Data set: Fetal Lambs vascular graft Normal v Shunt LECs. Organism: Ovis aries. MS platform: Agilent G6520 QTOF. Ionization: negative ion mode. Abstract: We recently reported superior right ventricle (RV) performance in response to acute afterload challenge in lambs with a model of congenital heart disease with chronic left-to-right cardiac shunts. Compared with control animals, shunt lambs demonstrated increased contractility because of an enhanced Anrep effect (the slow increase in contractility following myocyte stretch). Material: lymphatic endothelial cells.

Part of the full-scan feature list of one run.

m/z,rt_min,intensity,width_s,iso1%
286.976,4.58,9.5e2,13,-
344.975,4.58,9.2e2,44,-
424.841,4.58,8.4e2,6,-
337.232,4.60,1.3e3,33,-
342.958,4.60,8.8e2,29,-
470.901,4.62,8.4e2,8,-
245.041,4.62,8.3e2,6,-
361.013,4.63,9.8e2,8,-
218.929,4.63,8.8e2,15,-
138.942,4.63,8.5e2,106,-
414.827,4.63,8.4e2,19,-
420.877,4.65,9.5e2,15,-
350.843,4.65,8.1e2,31,-
323.011,4.67,1.4e3,45,-
249.151,4.67,8.1e2,10,-
164.997,4.68,1.3e3,18,-
293.182,4.68,1.2e3,10,-
436.866,4.68,1.2e3,8,-
438.859,4.68,1.0e3,12,-
339.204,4.72,1.6e3,9,-
174.958,4.73,1.2e3,20,-
218.924,4.73,1.1e3,9,-
222.027,4.73,9.3e2,24,-
250.018,4.73,8.7e2,8,-
317.249,4.73,8.3e2,12,-
402.978,4.73,8.2e2,49,-
486.943,4.75,8.5e2,9,-
192.883,4.77,1.3e3,112,-
412.838,4.77,9.9e2,11,-
1036.072,4.77,9.4e2,92,-
247.054,4.78,1.2e3,13,-
152.037,4.78,1.2e3,29,-
299.247,4.78,9.2e2,4,-
277.198,4.80,1.2e3,24,-
194.988,4.80,9.5e2,7,-
285.037,4.80,8.5e2,7,-
187.007,4.82,1.6e3,45,-
249.976,4.82,1.2e3,9,-
188.940,4.82,1.2e3,9,-
319.232,4.82,1.2e3,17,-
